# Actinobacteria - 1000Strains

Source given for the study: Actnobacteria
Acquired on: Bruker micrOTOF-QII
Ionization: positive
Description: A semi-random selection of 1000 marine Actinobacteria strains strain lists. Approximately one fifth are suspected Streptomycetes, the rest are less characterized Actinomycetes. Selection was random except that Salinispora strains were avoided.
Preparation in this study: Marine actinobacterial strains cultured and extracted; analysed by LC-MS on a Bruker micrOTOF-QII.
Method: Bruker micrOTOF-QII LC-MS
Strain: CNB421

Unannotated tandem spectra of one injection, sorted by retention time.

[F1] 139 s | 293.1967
[153.052, 0.06] [157.048, 0.04] [171.062, 0.04] [175.063, 0.09] [189.075, 0.08] [193.114, 0.07]
[194.081, 0.38] [202.125, 0.08] [207.089, 0.13] [211.125, 0.11] [212.095, 0.62] [230.105, 1.00]
[231.106, 0.08] [239.108, 0.07] [248.115, 0.65] [250.118, 0.04] [257.117, 0.11]

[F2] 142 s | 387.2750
[178.116, 0.18] [179.119, 0.03] [205.128, 1.00] [206.131, 0.08]

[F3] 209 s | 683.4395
[597.330, 0.03] [683.432, 1.00]

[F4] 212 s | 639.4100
[637.376, 0.05] [639.407, 1.00]

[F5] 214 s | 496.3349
[494.300, 0.02] [496.330, 1.00]

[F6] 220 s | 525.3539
[525.350, 1.00] [525.852, 0.70]

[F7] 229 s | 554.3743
[554.371, 1.00] [554.873, 0.68]

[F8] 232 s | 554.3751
[554.373, 1.00] [554.872, 0.62]

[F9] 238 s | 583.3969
[583.394, 1.00] [583.896, 0.63]

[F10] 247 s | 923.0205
[565.966, 0.10] [677.971, 0.29] [678.974, 0.08] [789.990, 0.52] [790.992, 0.11] [923.013, 1.00]

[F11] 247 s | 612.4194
[612.414, 1.00] [612.916, 0.74]

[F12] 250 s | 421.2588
[309.130, 0.23] [421.256, 1.00]

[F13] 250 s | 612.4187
[612.056, 0.01] [612.415, 1.00] [612.916, 0.78]

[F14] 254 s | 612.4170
[612.415, 1.00] [612.916, 0.59]

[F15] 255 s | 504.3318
[236.129, 0.06] [254.142, 0.08] [332.183, 0.04] [392.205, 0.07] [393.212, 0.05] [444.307, 0.33]
[445.306, 0.06] [501.357, 0.05] [502.316, 0.14] [504.328, 1.00]

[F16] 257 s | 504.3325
[236.126, 0.10] [332.184, 0.06] [392.206, 0.08] [442.288, 0.09] [444.306, 0.20] [445.309, 0.05]
[502.317, 0.07] [504.330, 1.00]

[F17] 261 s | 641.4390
[641.435, 1.00] [641.937, 0.84]

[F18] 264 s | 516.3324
[202.119, 0.05] [220.133, 0.02] [248.127, 0.18] [249.129, 0.02] [261.110, 0.03] [266.138, 0.07]
[267.143, 0.05] [344.185, 0.10] [345.185, 0.02] [400.239, 0.03] [404.208, 0.10] [405.212, 0.03]
[456.309, 0.16] [457.314, 0.03] [516.330, 1.00]

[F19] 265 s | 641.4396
[571.329, 0.02] [641.435, 1.00]

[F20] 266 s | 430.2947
[318.167, 0.22] [427.338, 0.09] [428.336, 0.07] [430.292, 1.00]

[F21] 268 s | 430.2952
[318.166, 0.24] [427.338, 0.18] [428.339, 0.07] [430.292, 1.00]

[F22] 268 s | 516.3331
[202.117, 0.06] [248.125, 0.12] [249.129, 0.05] [266.138, 0.13] [344.180, 0.07] [404.207, 0.10]
[405.210, 0.06] [456.306, 0.21] [516.329, 1.00]

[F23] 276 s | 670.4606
[670.455, 1.00] [670.956, 0.69]

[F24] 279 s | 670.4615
[670.456, 1.00] [670.958, 0.89]

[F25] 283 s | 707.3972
[671.468, 0.03] [705.507, 0.08] [707.393, 1.00]

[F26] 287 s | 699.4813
[288.923, 0.03] [699.478, 1.00]

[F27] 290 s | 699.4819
[699.478, 1.00] [699.980, 0.78]

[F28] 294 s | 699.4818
[699.477, 1.00] [699.980, 0.75]

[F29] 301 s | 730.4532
[254.152, 0.03] [260.165, 0.04] [272.163, 0.02] [282.149, 0.04] [300.165, 0.07] [306.172, 0.02]
[318.169, 0.04] [328.156, 0.03] [346.169, 0.08] [498.287, 0.03] [558.299, 0.04] [560.321, 0.02]
[610.407, 0.05] [670.427, 0.07] [671.429, 0.09] [672.455, 0.04] [728.500, 1.00] [730.453, 0.52]

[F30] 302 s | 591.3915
[461.252, 0.03] [478.278, 0.03] [479.256, 0.14] [480.270, 0.03] [589.393, 0.02] [591.388, 1.00]
